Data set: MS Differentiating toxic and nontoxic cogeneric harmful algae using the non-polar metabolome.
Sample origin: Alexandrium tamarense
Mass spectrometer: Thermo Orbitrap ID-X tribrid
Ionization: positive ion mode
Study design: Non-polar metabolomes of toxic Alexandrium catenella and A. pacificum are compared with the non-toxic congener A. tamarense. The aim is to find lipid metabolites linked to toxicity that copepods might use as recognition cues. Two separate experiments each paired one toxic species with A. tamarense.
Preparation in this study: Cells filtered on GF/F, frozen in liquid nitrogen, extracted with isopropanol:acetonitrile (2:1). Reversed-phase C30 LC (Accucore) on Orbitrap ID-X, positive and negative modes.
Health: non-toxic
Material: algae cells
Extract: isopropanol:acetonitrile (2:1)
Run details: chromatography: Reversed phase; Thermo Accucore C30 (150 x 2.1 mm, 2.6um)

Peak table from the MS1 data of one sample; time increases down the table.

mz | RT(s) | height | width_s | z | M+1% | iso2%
1217.987 | 509 | 4.7e5 | 5 | 1 | 68 | 29
1943.523 | 510 | 2.5e6 | 4 | 1 | 129 | -
1024.833 | 510 | 1.0e6 | 4 | 1 | 85 | 29
1280.958 | 510 | 5.9e5 | 4 | 1 | 72 | 61
1575.444 | 510 | 4.5e5 | 3 | 1 | 129 | 93
1269.983 | 510 | 3.2e5 | 9 | - | - | -
1140.917 | 510 | 1.6e6 | 9 | 1 | 75 | -
1612.129 | 510 | 5.6e5 | 4 | 1 | 106 | 73
173.449 | 510 | 5.6e5 | 4 | - | - | -
1580.400 | 510 | 3.2e5 | 3 | 1 | 88 | -
1654.494 | 511 | 2.5e6 | 7 | - | - | -
916.797 | 511 | 1.1e6 | 4 | 1 | 70 | -
1658.446 | 511 | 1.0e6 | 7 | 1 | 103 | 71
906.791 | 511 | 9.9e5 | 4 | 1 | 63 | -
908.807 | 511 | 6.4e5 | 4 | 1 | 71 | 30
882.791 | 511 | 6.2e5 | 4 | 1 | 79 | 31
1118.929 | 511 | 3.9e5 | 4 | - | - | -
1145.949 | 511 | 3.2e5 | 6 | - | - | -
902.817 | 511 | 1.2e6 | 5 | 1 | 76 | -
551.503 | 511 | 3.8e5 | 7 | 1 | 39 | -
858.791 | 511 | 3.4e5 | 4 | 1 | 73 | -
1092.917 | 512 | 1.9e6 | 8 | 1 | 82 | 32
877.795 | 512 | 1.5e6 | 4 | 1 | 23 | 9
1119.935 | 512 | 5.5e5 | 4 | - | - | -
930.848 | 512 | 3.5e5 | 3 | - | - | -
916.833 | 512 | 3.1e5 | 3 | 1 | 74 | -
1679.506 | 513 | 2.1e6 | 4 | 1 | 113 | 63
1705.522 | 513 | 1.1e6 | 4 | 1 | 125 | 78
1114.901 | 513 | 7.4e5 | 15 | 1 | 67 | -
1710.477 | 513 | 7.1e5 | 3 | 1 | 123 | 104
1097.872 | 513 | 6.9e5 | 8 | 1 | 95 | 30
1068.917 | 513 | 5.6e5 | 5 | 1 | 75 | -
901.797 | 513 | 5.0e5 | 4 | 1 | 62 | -
173.448 | 513 | 4.6e5 | 7 | - | - | -
921.713 | 513 | 4.6e5 | 4 | 1 | 62 | -
895.715 | 513 | 3.7e5 | 4 | 1 | 66 | -
1684.462 | 513 | 1.3e6 | 4 | 1 | 135 | 80
869.700 | 513 | 7.7e5 | 5 | 1 | 63 | 14
890.817 | 513 | 6.2e5 | 4 | 1 | 63 | -
575.503 | 513 | 3.9e5 | 4 | - | - | -
1162.995 | 513 | 3.7e5 | 7 | 1 | 92 | 27
972.802 | 514 | 2.7e6 | 4 | 1 | 64 | -
876.802 | 514 | 1.8e6 | 3 | - | - | -
1116.916 | 514 | 1.3e6 | 10 | 1 | 76 | -
904.833 | 514 | 8.9e5 | 2 | - | - | -
1244.979 | 514 | 6.0e5 | 5 | 1 | 83 | 44
1213.010 | 514 | 3.1e5 | 6 | 1 | 97 | -
1142.932 | 514 | 1.9e6 | 8 | 1 | 84 | 28
436.342 | 514 | 4.4e5 | 59 | - | - | -
1121.872 | 514 | 3.5e5 | 10 | 1 | 88 | -
1268.979 | 514 | 3.1e5 | 10 | - | - | -
728.659 | 515 | 1.4e6 | 4 | 1 | 46 | 10
1147.888 | 515 | 6.0e5 | 7 | 1 | 86 | 32
1170.963 | 515 | 4.7e5 | 6 | 1 | 89 | 41
1220.979 | 515 | 4.6e5 | 4 | 1 | 111 | -
798.737 | 515 | 4.3e5 | 4 | - | - | -
733.614 | 515 | 3.8e5 | 4 | 1 | 49 | -
1626.145 | 516 | 5.7e5 | 6 | 1 | 117 | 87
1601.132 | 516 | 3.1e5 | 4 | 1 | 82 | -
1159.866 | 516 | 3.1e5 | 4 | 1 | 91 | 40
1154.911 | 517 | 2.3e6 | 4 | 1 | 88 | 29
830.760 | 517 | 6.4e5 | 4 | 1 | 44 | 15
1133.851 | 518 | 1.6e6 | 4 | 1 | 98 | 40
1198.974 | 518 | 6.0e5 | 4 | 1 | 85 | 44
1212.989 | 518 | 4.6e5 | 4 | 1 | 85 | 45
900.802 | 519 | 1.1e6 | 5 | 1 | 48 | -
884.806 | 520 | 1.6e6 | 4 | 1 | 66 | 22
1078.895 | 520 | 1.0e6 | 4 | 1 | 78 | 36
955.772 | 520 | 9.9e5 | 6 | 1 | 67 | 27
910.823 | 520 | 3.2e5 | 4 | 1 | 71 | -
836.770 | 520 | 1.1e6 | 5 | 1 | 57 | 19
1781.553 | 520 | 6.0e5 | 4 | 1 | 116 | 80
1034.911 | 520 | 5.8e5 | 4 | 1 | 50 | 23
1020.895 | 520 | 5.7e5 | 5 | 1 | 81 | 31
1786.509 | 520 | 4.8e5 | 4 | 1 | 93 | 72
895.715 | 520 | 4.6e5 | 5 | 1 | 53 | 19
954.885 | 520 | 3.6e5 | 4 | 1 | 46 | 16
889.762 | 520 | 3.2e5 | 4 | 1 | 66 | 35
974.817 | 521 | 2.0e6 | 4 | 1 | 67 | 24
902.817 | 521 | 1.4e6 | 5 | 1 | 62 | -
810.755 | 521 | 5.4e5 | 6 | 1 | 72 | 15
901.799 | 521 | 5.1e5 | 7 | 1 | 61 | 13
1831.569 | 521 | 4.2e5 | 3 | 1 | 118 | 84
945.731 | 521 | 5.4e5 | 6 | 1 | 82 | 18
980.864 | 521 | 4.1e5 | 4 | 1 | 58 | 22
1120.939 | 521 | 3.2e5 | 7 | - | - | -
898.786 | 522 | 9.3e5 | 4 | 1 | 52 | 10
754.729 | 523 | 3.7e5 | 5 | 1 | 56 | -
1034.854 | 524 | 3.1e5 | 4 | 1 | 81 | 34
1007.804 | 524 | 1.3e6 | 4 | 1 | 67 | 21
1196.977 | 524 | 4.9e5 | 6 | 1 | 88 | -
1072.927 | 525 | 6.3e5 | 4 | 1 | 95 | 32
1086.942 | 525 | 4.9e5 | 4 | 1 | 94 | 35
981.788 | 525 | 2.2e6 | 4 | 1 | 71 | 26
1046.911 | 525 | 1.4e6 | 4 | 1 | 72 | 27
1060.927 | 526 | 1.1e6 | 4 | 1 | 75 | 27
1144.948 | 526 | 1.3e6 | 12 | 1 | 76 | 26
1070.932 | 526 | 8.4e5 | 4 | 1 | 73 | -
1149.903 | 526 | 4.7e5 | 8 | 1 | 70 | -
1194.964 | 527 | 8.2e5 | 11 | - | - | -
1123.888 | 527 | 5.6e5 | 12 | - | - | -
1189.010 | 527 | 3.8e5 | 10 | - | - | -
1118.932 | 528 | 1.9e6 | 12 | 1 | 76 | -
369.352 | 528 | 1.3e6 | 4 | 1 | 34 | 6
1094.932 | 528 | 9.7e5 | 10 | 1 | 79 | -
1203.026 | 528 | 3.6e5 | 7 | 1 | 87 | 64
1125.902 | 528 | 3.1e5 | 4 | 1 | 112 | -
1416.159 | 528 | 1.1e6 | 4 | 1 | 108 | 60
719.574 | 528 | 9.0e5 | 4 | 1 | 56 | 13
301.141 | 528 | 6.9e5 | 9 | 1 | 20 | -
1173.903 | 529 | 6.6e5 | 11 | 1 | 99 | -
1239.026 | 529 | 4.3e5 | 6 | 1 | 94 | 40
1000.833 | 529 | 3.7e5 | 4 | 1 | 72 | -
1190.014 | 529 | 3.5e5 | 9 | 1 | 67 | -
1099.888 | 529 | 3.3e5 | 9 | 1 | 77 | -
1253.042 | 529 | 3.1e5 | 7 | 1 | 89 | -
1169.951 | 529 | 2.0e6 | 10 | 1 | 48 | 11
413.266 | 529 | 1.7e6 | 18 | 1 | 26 | -
926.817 | 530 | 7.2e5 | 5 | 1 | 64 | 18
1124.891 | 530 | 4.7e5 | 14 | - | - | -
900.802 | 531 | 1.4e6 | 4 | 1 | 69 | 22
904.833 | 531 | 8.2e5 | 6 | 1 | 56 | -
879.811 | 531 | 6.8e5 | 6 | - | - | -
1068.895 | 531 | 3.3e5 | 3 | - | - | -
946.880 | 532 | 2.9e6 | 5 | 1 | 75 | -
960.895 | 532 | 2.1e6 | 5 | 1 | 67 | 24
1709.554 | 532 | 1.4e6 | 4 | 1 | 134 | 78
1714.509 | 532 | 9.3e5 | 3 | 1 | 72 | 66
1195.967 | 532 | 8.4e5 | 10 | - | - | -
908.807 | 532 | 7.3e5 | 4 | 1 | 61 | -
923.729 | 532 | 6.8e5 | 5 | 1 | 59 | -
778.765 | 532 | 4.5e5 | 6 | - | - | -
903.812 | 532 | 3.9e5 | 4 | 1 | 39 | -
848.844 | 532 | 3.1e5 | 4 | 1 | 44 | -
1688.493 | 533 | 2.7e6 | 4 | 1 | 120 | 73
1168.948 | 533 | 2.7e6 | 10 | - | - | -
832.776 | 533 | 1.0e6 | 6 | 1 | 70 | -
871.715 | 533 | 9.7e5 | 6 | 1 | 52 | 25
577.519 | 533 | 8.8e5 | 4 | 1 | 35 | -
892.833 | 533 | 7.8e5 | 5 | 1 | 66 | -
966.885 | 533 | 4.8e5 | 4 | 1 | 66 | -
1715.544 | 533 | 4.7e5 | 3 | 1 | 104 | 75
906.849 | 534 | 1.3e6 | 4 | 1 | 63 | -
952.869 | 534 | 9.0e5 | 4 | 1 | 48 | 21
551.503 | 534 | 7.8e5 | 4 | 1 | 21 | -
173.448 | 534 | 4.7e5 | 4 | - | - | -
1246.018 | 534 | 4.4e5 | 6 | 1 | 77 | 39
1662.477 | 534 | 4.0e5 | 4 | 1 | 125 | 93
1241.063 | 534 | 3.9e5 | 4 | 1 | 81 | -
1173.978 | 534 | 3.5e5 | 11 | 1 | 32 | -
894.849 | 534 | 1.9e6 | 5 | 1 | 60 | -
1657.522 | 534 | 9.1e5 | 3 | 1 | 105 | 67
887.746 | 534 | 8.9e5 | 6 | 1 | 63 | -
742.650 | 534 | 4.4e5 | 6 | 1 | 66 | -
1575.403 | 534 | 3.3e5 | 3 | 1 | 124 | -
886.822 | 535 | 5.5e5 | 4 | 1 | 62 | 29
1497.355 | 535 | 4.7e5 | 4 | 1 | 128 | 86
1121.951 | 535 | 1.8e6 | 8 | 1 | 42 | 14
1146.963 | 535 | 1.4e6 | 5 | 1 | 77 | 31
829.726 | 535 | 1.4e6 | 6 | 1 | 65 | 22
908.864 | 535 | 1.3e6 | 5 | 1 | 63 | 22
1096.948 | 535 | 9.5e5 | 5 | 1 | 83 | 38
1502.311 | 535 | 7.3e5 | 3 | 1 | 97 | 59
1170.963 | 536 | 2.6e6 | 8 | 1 | 92 | -
936.838 | 536 | 9.9e5 | 4 | 1 | 67 | -
1151.919 | 536 | 4.5e5 | 4 | 1 | 91 | 28
1101.903 | 536 | 4.3e5 | 4 | 1 | 76 | 42
369.351 | 536 | 4.1e5 | 3 | - | - | -
1026.849 | 536 | 3.9e5 | 4 | 1 | 80 | 41
896.855 | 536 | 3.8e5 | 6 | - | - | -
1311.172 | 536 | 1.4e6 | 3 | 1 | 98 | 50
664.603 | 536 | 1.2e6 | 4 | 1 | 55 | 14
1316.127 | 536 | 5.6e5 | 4 | 1 | 105 | 45
1002.848 | 536 | 3.2e5 | 7 | 1 | 85 | -
1120.948 | 537 | 2.2e6 | 7 | - | - | -
902.817 | 537 | 4.9e5 | 9 | 1 | 51 | 31
1125.903 | 537 | 7.6e5 | 8 | 1 | 82 | -
881.757 | 538 | 2.9e6 | 5 | 1 | 59 | 17
878.808 | 538 | 2.9e6 | 4 | - | - | -
1249.010 | 538 | 6.6e5 | 4 | 1 | 90 | 44
948.887 | 538 | 6.0e5 | 6 | 1 | 21 | -
1198.994 | 539 | 8.3e5 | 5 | 1 | 83 | 35
978.864 | 539 | 5.4e5 | 4 | 1 | 85 | 27
1191.026 | 539 | 3.8e5 | 9 | 1 | 108 | 45
1175.919 | 539 | 8.8e5 | 8 | 1 | 89 | 33
1241.042 | 539 | 4.7e5 | 6 | 1 | 85 | 36
1255.058 | 539 | 3.3e5 | 6 | 1 | 92 | -
1020.917 | 540 | 4.0e5 | 4 | 1 | 54 | -
1095.936 | 540 | 5.6e5 | 11 | - | - | -
393.298 | 540 | 4.3e5 | 27 | - | - | -
1156.927 | 541 | 1.1e6 | 4 | 1 | 85 | 36
742.650 | 541 | 4.3e5 | 4 | - | - | -
1201.934 | 542 | 3.2e5 | 12 | 1 | 105 | -
1099.888 | 543 | 3.4e5 | 9 | 1 | 80 | -
980.855 | 544 | 3.8e5 | 5 | 1 | 16 | -
1028.864 | 545 | 4.6e5 | 4 | 1 | 74 | 29
1196.979 | 545 | 8.6e5 | 13 | 1 | 79 | -
983.804 | 545 | 4.6e5 | 5 | 1 | 82 | 22
978.848 | 546 | 2.2e6 | 5 | 1 | 69 | 10
907.773 | 546 | 2.0e6 | 5 | 1 | 65 | 20
972.895 | 546 | 1.5e6 | 5 | 1 | 71 | 24
986.911 | 546 | 1.1e6 | 5 | 1 | 68 | 32
957.788 | 546 | 3.1e6 | 4 | 1 | 67 | 21
1022.911 | 546 | 1.6e6 | 4 | 1 | 73 | 28
1036.927 | 546 | 1.3e6 | 5 | 1 | 74 | 27
1096.948 | 547 | 8.1e5 | 9 | 1 | 74 | -
1072.948 | 547 | 5.1e5 | 12 | 1 | 83 | 34
1177.934 | 548 | 5.0e5 | 8 | 1 | 81 | -
1046.932 | 548 | 4.9e5 | 4 | 1 | 66 | 23
852.838 | 549 | 4.2e5 | 4 | 1 | 71 | 22
866.854 | 549 | 4.0e5 | 4 | 1 | 53 | 19
1101.903 | 549 | 3.2e5 | 7 | - | - | -
782.760 | 549 | 1.6e6 | 4 | 1 | 55 | 15
1172.979 | 549 | 1.4e6 | 9 | 1 | 85 | -
787.715 | 549 | 6.0e5 | 4 | 1 | 49 | 15
1098.963 | 550 | 1.9e6 | 4 | 1 | 68 | 30
1103.919 | 550 | 7.5e5 | 5 | 1 | 69 | 32
1169.042 | 550 | 5.3e5 | 5 | 1 | 80 | 39
926.817 | 550 | 3.1e5 | 4 | 1 | 69 | -
1148.979 | 550 | 2.7e6 | 5 | 1 | 80 | 31
1004.864 | 550 | 1.4e6 | 5 | 1 | 64 | 20
1153.934 | 550 | 1.1e6 | 5 | 1 | 75 | 29
1219.057 | 550 | 6.2e5 | 5 | 1 | 99 | 39
1233.073 | 550 | 5.1e5 | 5 | 1 | 85 | 49
1183.057 | 550 | 3.6e5 | 6 | 1 | 86 | 37
1070.932 | 550 | 3.3e5 | 8 | 1 | 85 | -
226.951 | 551 | 4.4e5 | 48 | - | - | -
834.791 | 552 | 5.1e5 | 4 | 1 | 60 | -
1054.880 | 552 | 4.1e5 | 4 | 1 | 82 | 32
1193.042 | 552 | 3.3e5 | 11 | - | - | -
1124.970 | 554 | 3.6e5 | 9 | - | - | -
761.621 | 554 | 5.1e5 | 4 | 1 | 59 | 17
1495.297 | 555 | 1.0e6 | 3 | 1 | 115 | 65
1222.995 | 555 | 9.9e5 | 11 | 1 | 95 | 36
1500.253 | 555 | 4.9e5 | 3 | 1 | 115 | 60
1201.010 | 556 | 3.7e5 | 8 | - | - | -
1405.251 | 556 | 3.4e5 | 4 | 1 | 97 | 58
928.833 | 557 | 1.4e6 | 4 | 1 | 52 | 17
1124.978 | 557 | 8.5e5 | 4 | - | - | -
910.822 | 557 | 8.4e5 | 4 | 1 | 63 | 22
1202.014 | 557 | 4.7e5 | 6 | 1 | 36 | 13
899.747 | 557 | 3.0e5 | 4 | 1 | 61 | -
1030.880 | 558 | 2.2e6 | 4 | 1 | 83 | 27
1174.995 | 558 | 1.1e6 | 10 | 1 | 80 | 33
906.849 | 558 | 7.0e5 | 3 | 1 | 70 | 18
936.896 | 558 | 6.4e5 | 4 | 1 | 64 | 25
1315.203 | 558 | 3.5e5 | 3 | 1 | 95 | 43
1080.896 | 559 | 8.6e5 | 4 | 1 | 74 | 37
857.757 | 559 | 8.1e5 | 4 | 1 | 60 | 17
922.880 | 559 | 7.6e5 | 4 | 1 | 81 | 26
1032.911 | 559 | 3.0e5 | 4 | 1 | 85 | -
1355.234 | 560 | 3.3e5 | 3 | 1 | 106 | 53
1048.948 | 560 | 2.6e6 | 4 | 1 | 67 | 22
794.681 | 560 | 2.0e6 | 4 | 1 | 67 | 18
1053.903 | 560 | 7.1e5 | 4 | 1 | 78 | 33
1076.972 | 560 | 6.3e5 | 4 | 1 | 64 | 23
806.796 | 560 | 3.2e5 | 5 | 1 | 53 | 20
974.911 | 561 | 6.9e5 | 4 | 1 | 69 | 24
909.788 | 561 | 6.5e5 | 4 | 1 | 65 | 23
988.927 | 561 | 6.2e5 | 4 | 1 | 71 | 22
706.650 | 561 | 5.9e5 | 4 | 1 | 55 | 14
1119.026 | 561 | 5.8e5 | 3 | 1 | 90 | 33
1395.265 | 561 | 5.3e5 | 3 | 1 | 123 | 63
1133.042 | 561 | 5.2e5 | 4 | 1 | 77 | 31
1127.919 | 561 | 5.1e5 | 7 | 1 | 92 | -
1122.964 | 562 | 2.2e6 | 8 | 1 | 75 | -
1207.057 | 562 | 3.0e5 | 9 | 1 | 88 | -
1184.958 | 562 | 5.6e5 | 3 | 1 | 90 | 33
1193.042 | 563 | 3.9e5 | 8 | 1 | 76 | -
1100.979 | 564 | 2.6e6 | 4 | 1 | 76 | 29
1150.995 | 564 | 1.8e6 | 8 | 1 | 79 | 32
1105.935 | 564 | 6.3e5 | 4 | 1 | 86 | 32
1171.057 | 564 | 5.2e5 | 4 | 1 | 86 | 53
1185.073 | 564 | 4.1e5 | 5 | 1 | 79 | 37
1155.950 | 564 | 3.7e5 | 7 | 1 | 88 | 34
765.578 | 564 | 3.2e5 | 70 | - | - | -
1074.963 | 565 | 1.4e6 | 4 | 1 | 79 | -
1129.934 | 565 | 4.2e5 | 5 | 1 | 93 | -
1079.919 | 565 | 3.4e5 | 4 | 1 | 73 | -
1077.903 | 565 | 3.2e5 | 3 | 1 | 75 | -
1124.979 | 565 | 2.4e6 | 4 | 1 | 83 | -
1072.948 | 565 | 1.7e6 | 3 | 1 | 79 | -
1181.966 | 565 | 1.0e6 | 3 | 1 | 95 | 37
1203.026 | 565 | 7.4e5 | 4 | 1 | 89 | 34
1131.950 | 565 | 6.2e5 | 3 | 1 | 81 | -
1197.073 | 565 | 5.7e5 | 4 | 1 | 82 | 35
985.820 | 565 | 5.3e5 | 4 | 1 | 74 | 28
1211.088 | 565 | 3.8e5 | 4 | 1 | 92 | 46
1143.026 | 565 | 3.4e5 | 3 | 1 | 104 | -
1058.999 | 565 | 3.0e5 | 3 | 1 | 80 | 27
1000.927 | 566 | 1.1e6 | 4 | 1 | 63 | 23
954.849 | 566 | 1.0e6 | 3 | 1 | 49 | 22
1014.943 | 566 | 9.7e5 | 3 | 1 | 60 | 24
836.807 | 566 | 9.0e5 | 3 | 1 | 69 | 17
1247.089 | 566 | 8.8e5 | 3 | 1 | 80 | 34
935.804 | 566 | 7.5e5 | 3 | 1 | 66 | 21
1006.880 | 566 | 6.8e5 | 4 | 1 | 64 | 16
1050.943 | 566 | 6.2e5 | 3 | 1 | 66 | 34
750.559 | 566 | 6.0e5 | 38 | 1 | 48 | 17
1261.105 | 566 | 5.7e5 | 4 | 1 | 101 | 51
764.574 | 566 | 5.3e5 | 148 | - | - | -
1064.958 | 566 | 4.6e5 | 4 | 1 | 107 | 30
1099.967 | 566 | 4.0e5 | 8 | - | - | -
1195.057 | 566 | 3.9e5 | 5 | 1 | 82 | -
880.869 | 566 | 9.1e5 | 3 | 1 | 54 | 21
815.747 | 566 | 7.4e5 | 4 | 1 | 46 | 16
1032.896 | 567 | 1.7e6 | 4 | 1 | 69 | 27
894.885 | 567 | 6.6e5 | 4 | 1 | 64 | 20
1303.058 | 567 | 5.3e5 | 6 | 1 | 109 | 51
864.838 | 567 | 4.3e5 | 3 | 1 | 68 | 25
1253.042 | 567 | 3.5e5 | 5 | 1 | 117 | 57
1098.964 | 569 | 5.9e5 | 8 | - | - | -
1050.964 | 569 | 4.7e5 | 3 | 1 | 65 | 19
956.864 | 570 | 1.5e6 | 3 | 1 | 69 | 23
1102.995 | 570 | 2.9e6 | 4 | 1 | 74 | 27
976.927 | 570 | 2.0e6 | 3 | 1 | 64 | 21
806.796 | 570 | 1.7e6 | 3 | 1 | 53 | 15
990.942 | 570 | 1.5e6 | 3 | 1 | 55 | 22
911.804 | 570 | 1.1e6 | 3 | 1 | 59 | 20
1081.934 | 570 | 9.9e5 | 3 | 1 | 61 | 26
1161.073 | 570 | 8.4e5 | 3 | 1 | 70 | 38
1174.077 | 570 | 6.0e5 | 3 | 1 | 36 | -
1107.950 | 570 | 5.0e5 | 4 | 1 | 72 | 30
1173.073 | 570 | 4.9e5 | 4 | - | - | -
1187.089 | 570 | 4.0e5 | 4 | 1 | 97 | -
1147.057 | 571 | 1.0e6 | 4 | 1 | 75 | 30
950.911 | 571 | 4.0e5 | 4 | 1 | 81 | 37
1022.932 | 571 | 3.7e5 | 4 | 1 | 69 | 25
964.927 | 571 | 4.2e5 | 4 | 1 | 59 | -
1319.234 | 572 | 1.2e6 | 3 | 1 | 105 | 43
1359.266 | 572 | 6.2e5 | 3 | 1 | 109 | 53
1133.966 | 572 | 4.0e5 | 4 | 1 | 76 | -
1213.104 | 572 | 3.3e5 | 4 | 1 | 82 | -
932.864 | 572 | 3.0e6 | 4 | 1 | 68 | 20
1129.010 | 572 | 2.5e6 | 3 | 1 | 77 | 28
458.420 | 572 | 9.1e5 | 203 | - | - | -
770.681 | 572 | 7.9e5 | 3 | 1 | 48 | 16
1199.089 | 572 | 3.9e5 | 4 | 1 | 98 | 38
1002.943 | 572 | 3.7e5 | 4 | 1 | 69 | 30
668.634 | 572 | 3.3e5 | 4 | 1 | 45 | -
1205.042 | 572 | 3.2e5 | 5 | 1 | 81 | 37
1179.026 | 573 | 1.7e6 | 3 | 1 | 85 | 32
836.728 | 573 | 1.2e6 | 3 | 1 | 62 | 23
1333.250 | 573 | 4.0e5 | 3 | 1 | 93 | 40
1100.979 | 573 | 2.4e6 | 4 | 1 | 79 | -
1150.995 | 573 | 1.4e6 | 4 | - | - | -
1293.219 | 573 | 1.1e6 | 3 | 1 | 102 | 55
369.352 | 573 | 7.5e5 | 3 | 1 | 34 | -
1171.057 | 573 | 4.0e5 | 4 | 1 | 81 | 26
1105.934 | 573 | 3.7e5 | 3 | 1 | 68 | -
1185.073 | 573 | 3.6e5 | 4 | 1 | 76 | -
279.159 | 574 | 1.1e6 | 149 | - | - | -
1267.203 | 574 | 1.0e6 | 3 | 1 | 93 | 59
1153.002 | 574 | 4.6e5 | 3 | 1 | 31 | -
472.436 | 574 | 4.4e5 | 167 | - | - | -
205.086 | 574 | 3.4e5 | 49 | - | - | -
1034.911 | 575 | 2.0e6 | 3 | 1 | 68 | 21
1042.974 | 575 | 1.1e6 | 4 | 1 | 70 | 24
464.373 | 575 | 5.5e5 | 169 | - | - | -
1078.974 | 575 | 1.4e6 | 3 | 1 | 74 | 33
1028.958 | 575 | 1.2e6 | 4 | 1 | 73 | 28
1092.989 | 575 | 1.1e6 | 4 | 1 | 76 | 33
1013.851 | 575 | 9.7e5 | 3 | 1 | 70 | 23
963.835 | 575 | 7.8e5 | 3 | 1 | 55 | 22
459.424 | 576 | 3.2e5 | 110 | - | - | -
838.822 | 577 | 6.2e5 | 4 | 1 | 50 | 21
1078.995 | 577 | 3.3e5 | 3 | 1 | 80 | -
1105.010 | 578 | 2.8e6 | 4 | 1 | 75 | 30
1131.026 | 578 | 2.4e6 | 3 | 1 | 77 | 36
1175.089 | 578 | 7.0e5 | 4 | 1 | 82 | 32
1189.104 | 578 | 6.0e5 | 4 | 1 | 74 | 33
1109.966 | 578 | 4.3e5 | 4 | 1 | 85 | 49
1215.120 | 578 | 4.1e5 | 4 | 1 | 90 | 44
886.838 | 578 | 4.0e5 | 3 | 1 | 70 | 21
1135.982 | 578 | 3.7e5 | 3 | 1 | 82 | 27
1201.104 | 578 | 4.6e5 | 4 | 1 | 102 | 38
1050.964 | 578 | 3.3e5 | 3 | 1 | 64 | -
1004.958 | 580 | 8.8e5 | 4 | 1 | 75 | 26
939.835 | 580 | 4.1e5 | 3 | 1 | 71 | 19
908.864 | 580 | 2.4e6 | 3 | 1 | 67 | 19
1018.974 | 580 | 6.2e5 | 4 | 1 | 80 | 33
978.943 | 580 | 4.4e5 | 4 | 1 | 68 | 21
992.958 | 580 | 4.1e5 | 4 | 1 | 58 | 36
1030.974 | 581 | 5.6e5 | 3 | 1 | 67 | 24
1241.021 | 581 | 3.1e5 | 4 | 1 | 93 | 44
1044.989 | 581 | 3.9e5 | 3 | 1 | 75 | 25
1129.010 | 581 | 3.2e5 | 4 | - | - | -
965.851 | 581 | 3.1e5 | 3 | 1 | 54 | 26
922.880 | 583 | 3.3e5 | 6 | 1 | 65 | 21
1133.042 | 585 | 7.6e5 | 4 | 1 | 89 | 33
892.812 | 585 | 3.5e5 | 3 | 1 | 60 | 25
1088.958 | 585 | 3.2e5 | 3 | 1 | 88 | 33
338.342 | 587 | 6.9e5 | 150 | - | - | -
366.264 | 587 | 3.7e5 | 134 | 1 | 23 | -
1032.989 | 588 | 1.0e6 | 3 | 1 | 71 | 28
1047.005 | 588 | 6.6e5 | 3 | 1 | 84 | 31
936.896 | 588 | 6.9e5 | 4 | 1 | 70 | 18
967.866 | 588 | 4.3e5 | 4 | 1 | 66 | 33
448.327 | 590 | 5.4e5 | 168 | - | - | -
894.827 | 591 | 3.4e5 | 4 | 1 | 63 | 24
